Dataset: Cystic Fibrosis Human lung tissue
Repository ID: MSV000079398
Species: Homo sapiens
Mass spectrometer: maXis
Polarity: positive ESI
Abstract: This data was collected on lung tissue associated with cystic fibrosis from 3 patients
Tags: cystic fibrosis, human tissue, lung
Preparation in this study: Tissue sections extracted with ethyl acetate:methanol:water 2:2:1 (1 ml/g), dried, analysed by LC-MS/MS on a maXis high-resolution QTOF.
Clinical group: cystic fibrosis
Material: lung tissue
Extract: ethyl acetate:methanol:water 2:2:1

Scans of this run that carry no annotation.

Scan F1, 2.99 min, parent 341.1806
327.2023;100
177.1150;15
133.0858;15
239.1507;7
283.1718;3

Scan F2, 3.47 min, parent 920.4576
909.9598;100
909.4595;93
215.1362;89
413.1698;74
360.1394;72
342.1373;60
414.1776;60
169.0978;52
910.0135;50
414.2810;43

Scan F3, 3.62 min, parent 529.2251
487.3537;100
413.3164;60
358.2684;52
376.2838;49
430.3575;35
340.2589;33
488.3493;32
427.3334;26
400.2828;25
229.1572;22

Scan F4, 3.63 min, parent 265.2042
265.2035;100
244.1798;46
235.1744;20
198.1562;15
206.1714;6
207.1618;6
126.0908;3
215.1749;3
245.1815;3
256.1992;2
110.0977;2
112.1115;2
213.1626;2
159.1137;2
107.0862;2
211.1496;2
205.1648;2
119.0863;2
257.2019;2
197.1987;2
236.1713;2
121.0988;2

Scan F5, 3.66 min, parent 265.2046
265.2047;100
244.1807;50
198.1565;15
235.1747;15
207.1625;7
256.1991;4
206.1718;4
245.1830;3
161.1320;2
105.0707;2
215.1781;2
214.1703;1
100.0764;1
107.0851;1
133.1025;1
213.1664;1
159.1180;1
254.1974;1

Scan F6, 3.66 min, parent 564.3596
564.3604;100
547.3342;91
548.3333;42
129.1010;30
177.1106;19
133.0870;17
120.0800;11
226.1187;9
549.3380;9
559.5833;8
503.3036;8
215.1369;7
492.2837;7
459.2762;7
353.2146;7
309.1904;6
129.0733;6
193.1288;6
221.1367;6
344.1295;6
185.0954;6
240.1331;6

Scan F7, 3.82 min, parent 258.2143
258.2140;100
100.1107;9
98.0946;6
249.2078;5
165.0689;4
119.0891;3
213.1666;3
131.0901;3
147.1182;3
105.0712;2
124.1127;2

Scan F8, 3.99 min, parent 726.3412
726.3407;100
129.1035;48
240.1350;22
226.1178;18
294.1806;16
244.1305;13
544.2133;11
213.0869;8
277.1559;8
724.3240;7
130.1025;7
258.1429;6
344.1268;6
265.1127;6
723.8633;6
159.0893;5
545.2060;5
314.1699;5
536.3054;5
243.1342;5
120.0817;5
102.0532;4

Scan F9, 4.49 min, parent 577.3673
568.8552;100
577.3682;97
569.3563;68
133.0862;46
177.1119;25
569.8558;25
124.0781;15
560.3398;15
570.3614;15
134.0901;13
560.8340;11
221.1384;11
274.1774;9
146.0945;9
265.1616;9
178.1116;9
117.0886;9
571.3264;8
230.1516;7
111.0768;6
102.0697;6
142.0915;6

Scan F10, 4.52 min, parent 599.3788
599.3770;100
590.8679;62
591.3659;44
133.0861;38
177.1127;21
591.8704;21
243.1502;14
221.1405;13
582.3486;12
102.0688;12
309.1936;8
265.1662;8
131.0718;7
583.3568;7
361.7351;7
539.3503;7
124.0813;7
449.7746;7
274.1768;6
582.8534;6
317.7110;5
568.8422;5

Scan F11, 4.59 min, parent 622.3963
612.8790;100
133.0871;69
622.3946;64
613.3819;63
177.1125;34
613.8820;33
102.0670;20
124.0792;15
604.8724;12
339.7170;12
614.3830;12
265.1628;12
155.1027;11
615.8481;10
178.1179;10
604.3617;10
353.2220;9
243.1515;8
221.1396;7
252.1624;7
309.1945;7
614.8725;7

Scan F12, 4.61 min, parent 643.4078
643.4070;100
133.0861;45
634.8942;42
635.3956;26
177.1120;16
635.8966;11
124.0804;11
155.0972;11
221.1368;9
102.0661;9
175.0972;7
146.0938;6
295.6902;5
134.0878;5
117.0909;4
626.3798;4
168.1056;3
111.0714;3
265.1645;3
333.0641;3
243.1535;3
339.7131;3

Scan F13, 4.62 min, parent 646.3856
643.4051;100
634.8941;61
643.9053;57
644.4107;43
635.3929;35
133.0867;29
635.8964;20
177.1121;19
102.0663;16
636.4033;11
636.9000;9
124.0802;9
221.1358;8
146.0882;7
265.1616;7
155.0960;6
230.1460;6
637.3653;6
296.1906;5
252.1656;5
134.0885;4
175.0947;4

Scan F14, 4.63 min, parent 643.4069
643.4083;100
634.8914;34
635.3933;30
133.0860;26
177.1127;21
635.8935;16
102.0657;11
124.0798;10
221.1375;5
146.0953;5
178.1106;5
134.0896;4
155.0981;4
339.7099;4
494.2961;4
327.1999;3
626.3807;3
636.4010;3
612.8813;3
590.8702;3
326.2165;3
636.9073;3

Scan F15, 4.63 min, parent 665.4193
665.4185;100
656.9066;36
133.0857;21
657.4077;21
177.1128;16
155.0995;9
657.9141;8
124.0798;6
102.0665;5
221.1388;4
648.3940;4
199.1223;4
146.0938;3
243.1506;3
265.1697;3
131.0678;2
648.9030;2
117.0886;2
353.2169;2
361.7330;2
658.4085;2
295.6822;2

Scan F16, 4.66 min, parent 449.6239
133.0852;100
177.1133;71
221.1376;69
199.1239;47
243.1516;44
438.2726;34
102.0663;27
155.0983;25
309.1890;22
265.1649;22
124.0787;16
287.1744;12
178.1174;12
270.8381;12
146.0924;12
397.2406;12
230.1523;11
353.2153;11
300.1920;10
239.1450;10
134.0902;9
438.9370;8

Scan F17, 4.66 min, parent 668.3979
665.4213;100
665.9224;82
666.4212;38
656.9077;34
657.4070;26
133.0864;21
668.3986;13
177.1126;10
221.1374;8
658.4080;8
155.1013;7
175.0943;6
657.9122;6
199.1224;5
309.1935;5
102.0670;5
134.0906;5
659.3695;4
124.0793;4
649.3986;4
243.1530;4
178.1177;4

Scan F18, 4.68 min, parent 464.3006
177.1126;100
221.1385;81
133.0858;66
199.1244;49
155.0997;45
243.1522;40
452.9509;37
124.0807;24
453.2829;23
102.0680;20
265.1639;19
309.1908;17
146.0928;17
317.7040;16
353.2188;14
252.1614;12
178.1173;12
222.1412;12
300.1933;11
314.8659;10
287.1795;10
256.1629;10

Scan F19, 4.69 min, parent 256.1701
167.0874;100
165.0707;23
152.0627;21
168.0895;17
166.0770;9
153.0651;2

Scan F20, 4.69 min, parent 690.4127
687.4326;100
687.9328;75
688.4332;49
679.4197;32
678.9150;28
133.0859;27
177.1121;17
146.0927;9
690.4069;8
679.9192;7
155.0968;6
178.1143;6
265.1660;5
102.0684;5
221.1384;5
327.1996;5
175.0906;4
134.0865;4
397.2396;4
688.0520;3
688.6472;3
681.3983;3

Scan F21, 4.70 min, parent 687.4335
687.4323;100
133.0862;27
177.1127;21
678.9160;21
124.0804;13
155.0973;9
679.4221;9
102.0661;8
221.1409;8
679.9230;7
199.1254;6
168.1047;6
146.0932;5
134.0882;4
159.1007;4
186.1208;4
608.3853;4
283.1727;3
115.0783;3
670.9069;3
670.3997;3
397.2468;3

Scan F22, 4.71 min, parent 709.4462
709.4479;100
133.0857;37
177.1126;17
700.9301;13
701.4314;13
155.1006;10
124.0792;6
221.1406;5
102.0685;5
701.9368;4
265.1608;4
131.0712;3
178.1131;3
309.1841;3
117.0975;3
146.0904;2
168.1048;2
243.1490;2
703.9131;2
199.1233;2
219.1229;2
134.0896;2

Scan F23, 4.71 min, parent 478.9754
177.1125;100
221.1383;71
133.0865;66
243.1519;51
199.1261;35
265.1667;32
155.0979;30
102.0675;22
300.1913;19
467.9547;16
124.0809;16
468.2932;14
270.8389;13
295.6932;12
287.1760;12
473.2987;11
256.1639;11
309.1934;10
230.1521;10
397.2426;9
131.0707;9
462.2876;9

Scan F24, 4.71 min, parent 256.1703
167.0869;100
165.0706;15
152.0627;15
168.0893;12
166.0775;7

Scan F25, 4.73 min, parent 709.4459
709.4468;100
133.0864;35
700.9288;24
701.4333;17
177.1116;17
221.1386;6
146.0933;6
701.9326;6
131.0724;6
155.0993;6
102.0676;5
199.1246;5
243.1469;5
537.8309;4
115.0745;4
117.0908;3
265.1697;3
703.4117;2

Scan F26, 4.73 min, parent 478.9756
177.1118;100
221.1391;81
133.0859;76
199.1249;53
243.1511;44
265.1654;42
467.9592;39
102.0670;34
155.0986;30
473.2986;30
295.6884;26
124.0800;22
468.2909;19
473.9730;19
353.2196;16
230.1542;13
146.0936;12
461.9487;11
175.0948;10
300.1876;9
270.8396;9
266.1708;9

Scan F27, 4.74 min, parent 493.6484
221.1380;100
177.1121;95
133.0853;83
199.1251;71
487.9764;67
243.1519;56
482.2978;52
155.0984;36
488.3102;33
265.1644;31
309.1911;25
102.0677;24
124.0798;23
482.9692;22
353.2185;20
483.2995;17
300.1893;15
146.0938;14
295.6920;14
270.8409;13
315.2029;11
397.2457;10

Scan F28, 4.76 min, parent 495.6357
177.1117;100
221.1383;94
133.0852;92
243.1519;46
199.1240;42
482.3002;35
265.1650;32
487.9750;28
488.3086;27
155.0980;25
124.0799;23
102.0671;20
309.1926;16
300.1887;15
230.1496;15
146.0932;14
482.9691;14
353.2194;13
134.0873;12
270.8389;11
252.1712;11
287.1797;10

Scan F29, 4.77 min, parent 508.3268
133.0863;100
177.1123;76
221.1381;64
496.9751;59
502.6523;56
502.9836;37
265.1651;37
497.3092;36
243.1522;35
199.1246;31
503.3148;22
124.0807;22
102.0672;20
155.0993;19
300.1927;14
309.1906;14
230.1524;12
295.6911;12
314.8665;11
134.0895;11
146.0926;10
131.0714;9

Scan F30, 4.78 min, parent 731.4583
731.4583;100
133.0859;41
722.9395;24
177.1126;24
155.0982;17
102.0669;15
723.9635;12
221.1362;10
723.4403;9
131.0715;9
724.4191;8
117.0970;6
178.1136;6
190.1203;5
124.0782;5

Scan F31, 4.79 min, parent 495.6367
177.1114;100
221.1375;82
133.0863;80
199.1234;47
488.3070;37
243.1522;33
102.0670;33
124.0807;31
155.0979;25
265.1659;24
482.3017;23
487.9819;23
482.9694;19
230.1550;17
309.1870;15
146.0938;13
270.8380;13
317.7036;13
254.1452;12
232.1286;12
310.1945;10
175.1020;10

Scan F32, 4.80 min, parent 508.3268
133.0860;100
221.1389;78
177.1120;77
496.9749;53
243.1525;52
497.3093;50
502.9847;45
199.1241;43
503.3194;39
124.0814;37
265.1636;37
155.0993;25
102.0669;24
146.0942;17
295.6897;17
111.0733;16
168.1051;15
274.1807;15
230.1527;14
305.8595;13
300.1907;13
270.8364;13

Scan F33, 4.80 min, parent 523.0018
133.0862;100
517.3270;91
517.6594;73
177.1122;67
511.9836;66
511.6523;62
221.1382;60
265.1643;45
243.1522;39
517.9949;39
102.0674;31
199.1251;30
124.0794;28
155.0985;26
512.3204;23
518.3288;21
314.8674;17
523.0001;16
270.8380;15
353.2168;14
295.6913;13
146.0933;13

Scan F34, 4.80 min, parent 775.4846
775.4836;100
133.0856;48
177.1124;26
124.0805;19
155.0990;13
766.9727;11
221.1369;9
265.1630;8
767.4717;8
168.1003;7
144.0747;6
131.0696;6
397.2353;6
117.0952;5
767.9869;5
165.0742;5
161.1147;4

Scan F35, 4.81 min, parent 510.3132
177.1114;100
133.0857;89
221.1387;61
243.1507;59
502.9885;47
199.1254;38
497.3040;37
496.9736;34
265.1650;33
102.0664;33
502.6533;30
155.0985;28
503.3194;27
124.0824;19
508.6597;19
314.8694;19
309.1928;16
178.1166;16
295.6930;15
329.8794;14
287.1775;13
270.8387;13

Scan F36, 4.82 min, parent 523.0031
133.0865;100
517.3271;67
177.1124;62
221.1381;46
517.6587;40
511.9845;38
511.6511;37
517.9960;32
102.0668;30
199.1254;30
124.0805;23
265.1652;22
155.0982;20
243.1507;20
146.0951;18
512.3196;18
523.0031;14
295.6903;13
353.2193;12
314.8669;12
309.1901;12
270.8418;10

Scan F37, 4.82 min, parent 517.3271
143.0810;100
177.1135;20
160.0422;18
133.0854;15
265.1653;9
102.0668;9
144.0856;8
243.1511;8
199.1245;7
221.1391;7
302.1154;6
309.1941;6
155.0993;6
274.1247;6
168.1016;5
230.1447;5
115.0486;4
270.8410;4
166.0876;4
124.0798;4
314.8630;3
315.2023;3

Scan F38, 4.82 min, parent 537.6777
143.0819;100
133.0857;38
532.3365;37
532.0016;36
526.3290;30
177.1127;29
526.6591;19
221.1383;18
532.6682;17
518.1707;17
398.0789;15
160.0425;15
144.0838;13
243.1535;13
199.1246;13
537.6787;12
124.0800;10
526.9941;10
102.0675;9
533.0042;8
359.1361;8
265.1644;7

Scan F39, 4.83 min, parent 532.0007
143.0817;100
518.1707;28
160.0423;18
177.1116;11
359.1357;11
133.0858;11
302.1177;9
221.1370;7
243.1500;5
155.0993;4
102.0670;4
199.1246;4
265.1641;3
115.0506;3
144.0855;3
490.1798;3
285.8438;2
146.0924;2
295.6920;2
519.1740;2
168.1124;2
397.2482;2

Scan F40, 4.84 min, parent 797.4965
797.4983;100
133.0859;32
177.1118;24
199.1256;23
155.1008;22
398.0806;13
221.1417;12
788.9871;12
540.1444;10
102.0665;7
124.0788;7
165.0626;7
789.4946;7
144.0733;6
131.0741;6
541.1509;5
309.1912;5
243.1489;5
146.0949;4

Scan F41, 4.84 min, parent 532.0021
143.0818;100
160.0433;19
518.1708;19
177.1124;9
133.0849;9
155.1009;7
199.1253;6
221.1393;6
102.0656;6
302.1182;5
359.1329;5
274.1190;5
265.1637;5
397.2516;4
132.0461;4
317.7048;4
115.0491;4
287.1808;4
178.1173;3
270.8400;3
296.1918;3
243.1527;3

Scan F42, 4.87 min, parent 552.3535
133.0863;100
547.0103;92
546.6760;81
177.1124;70
541.3352;49
541.0002;47
547.3454;42
124.0804;38
552.3531;37
102.0678;34
221.1393;31
243.1515;26
199.1257;18
155.0993;18
541.6712;17
265.1633;16
295.6889;15
353.2186;12
547.6776;11
305.8648;10
548.3293;10
309.1902;10

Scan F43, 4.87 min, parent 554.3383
546.6759;100
133.0864;77
547.0110;76
177.1116;50
540.9993;48
541.3354;48
547.3427;43
221.1381;35
552.3546;33
552.6866;31
124.0803;28
243.1504;24
199.1252;21
146.0933;21
102.0680;21
295.6904;17
309.1949;17
547.6779;15
265.1652;15
548.3255;14
344.2211;14
155.0992;13

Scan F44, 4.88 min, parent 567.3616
561.3522;100
561.6848;66
133.0856;58
177.1120;58
102.0668;45
562.0209;41
555.6728;40
556.0099;33
567.3596;27
221.1394;24
243.1510;21
556.3450;21
124.0790;19
562.3542;18
295.6896;18
199.1228;16
155.0988;15
265.1613;14
300.1892;14
563.0079;11
146.0931;11
314.8664;10

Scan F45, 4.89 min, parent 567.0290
133.0859;100
561.6885;89
561.3522;82
562.0183;49
567.0266;46
177.1127;46
102.0668;36
124.0799;35
556.0099;30
221.1382;28
555.6757;25
562.3526;24
265.1623;18
556.3491;17
243.1504;15
155.0986;12
317.7046;12
199.1247;11
295.6924;10
146.0938;10
563.0048;9
300.1928;9

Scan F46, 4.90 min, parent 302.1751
302.1747;100
284.1659;92
256.1718;30
285.1700;24
300.1602;24
159.0663;17
172.0751;12
254.1508;7
286.1690;7
184.0746;6
186.0512;6
160.0714;6
185.0816;5

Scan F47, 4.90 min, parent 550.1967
177.1120;100
133.0863;88
221.1395;66
408.1220;53
243.1512;52
199.1246;46
265.1646;44
270.8419;31
155.0982;29
124.0812;27
160.0410;25
547.0083;24
541.3343;23
143.0807;23
546.6719;22
353.2136;21
287.1797;21
309.1901;21
102.0662;21
295.6935;20
285.8495;20
305.8663;19

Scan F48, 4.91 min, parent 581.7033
133.0860;100
576.3624;92
576.0275;77
581.7012;60
177.1111;46
576.6954;43
570.3533;35
102.0669;31
124.0800;23
221.1393;22
570.6859;22
571.0220;18
155.0993;17
199.1245;14
577.0294;14
265.1651;11
243.1507;10
146.0926;9
178.1148;9
175.0968;9
295.6910;8
577.6788;8

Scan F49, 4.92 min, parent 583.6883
133.0859;100
576.0277;79
576.3619;60
581.7056;46
177.1119;42
582.0372;41
221.1387;37
576.6940;31
102.0671;21
124.0799;18
570.3536;17
243.1496;16
155.0991;15
199.1237;14
265.1648;14
295.6906;13
577.0250;13
317.7051;13
570.6877;12
146.0933;12
571.0156;12
309.1874;9

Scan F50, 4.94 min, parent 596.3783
590.7021;100
133.0861;81
591.0341;78
596.3762;75
177.1117;49
591.3710;49
124.0798;43
102.0672;29
221.1370;25
585.0281;19
199.1244;18
155.0976;16
146.0941;15
591.7018;15
585.3582;14
134.0894;13
265.1652;12
243.1514;12
349.8953;12
131.0701;11
585.6976;11
317.7031;8

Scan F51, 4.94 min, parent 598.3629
596.3768;100
590.7006;93
596.7106;64
133.0858;61
591.0368;52
177.1122;43
591.3713;35
221.1371;28
585.3595;26
124.0810;24
591.7055;22
585.0236;20
102.0665;19
199.1230;16
146.0945;14
598.3565;14
243.1505;13
295.6879;12
155.0982;11
585.6927;11
270.8350;11
300.1888;9

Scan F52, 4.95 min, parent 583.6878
576.0297;100
576.3624;96
581.7010;76
133.0855;70
221.1377;67
570.3530;50
177.1124;49
582.0352;49
576.6925;35
124.0800;33
317.7057;30
243.1517;23
102.0680;23
265.1657;20
314.8621;18
570.6915;16
155.0962;16
571.0156;15
339.7130;14
296.1916;13
199.1237;13
252.1650;12

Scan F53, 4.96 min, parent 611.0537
605.3763;100
133.0860;96
611.0539;92
605.7120;89
606.0458;57
177.1117;54
102.0681;52
124.0807;35
221.1352;28
600.0342;27
606.3770;19
599.7019;18
155.0988;16
300.1921;12
265.1649;10
134.0908;9
243.1507;9
320.8739;9
295.6941;9
175.0939;9
146.0924;8
199.1232;8

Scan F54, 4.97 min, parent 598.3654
590.7044;100
133.0851;74
596.7145;74
596.3748;70
591.0385;64
221.1374;43
177.1122;33
591.3683;33
155.1002;28
585.0315;27
591.7053;25
146.0925;24
295.6928;23
102.0667;22
335.2150;18
585.3614;17
598.3662;17
124.0810;16
199.1242;15
265.1677;15
256.1683;14
353.2199;14

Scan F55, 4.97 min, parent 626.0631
626.0640;100
620.0527;77
133.0855;76
620.3882;54
620.7236;37
177.1120;32
124.0790;27
221.1381;27
102.0673;26
621.0569;22
146.0949;15
265.1606;14
243.1512;10
175.1012;10
459.2829;9
622.0328;9
614.7101;9
117.0899;8
111.0738;8
622.3866;8
252.1665;7
155.0990;6

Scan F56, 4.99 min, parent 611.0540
611.0576;100
605.7153;92
605.3796;89
133.0857;74
606.0464;58
177.1107;49
221.1370;30
124.0804;28
600.0382;25
599.7067;24
102.0672;21
606.3756;20
243.1498;20
600.7015;19
317.7043;18
309.1916;15
155.0995;14
606.7108;14
265.1629;14
134.0886;14
146.0923;14
168.1069;13

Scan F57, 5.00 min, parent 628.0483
626.0622;100
620.3865;61
620.0511;53
133.0864;50
625.7277;44
102.0673;28
626.3964;26
124.0782;22
177.1129;19
620.7159;13
146.0937;13
221.1393;12
155.0996;11
265.1659;10
614.7114;9
621.0596;9
628.0511;9
111.0722;8
243.1504;8
254.1388;8
335.2228;7
614.3710;7

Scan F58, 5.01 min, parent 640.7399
133.0858;100
640.7371;81
177.1122;65
102.0672;54
635.0627;53
635.3959;51
634.7291;43
124.0813;38
635.7294;25
199.1233;22
221.1395;22
155.0974;21
134.0894;20
146.0937;20
243.1541;16
168.1069;12
629.0590;11
265.1632;11
178.1170;10
629.7260;8
379.2420;8
111.0770;8

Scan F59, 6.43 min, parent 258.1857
258.1846;100
256.1675;21
159.0678;20
184.0767;13
160.0695;13
172.0777;12
185.0776;9
167.0858;7

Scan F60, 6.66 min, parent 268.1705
268.1702;100
210.0917;35
159.0679;25
184.0737;21
196.0756;15
211.1013;12
183.0675;12
198.0945;9
224.1098;8
197.0809;7
156.0801;6
158.0604;6
173.0794;6
160.0755;5
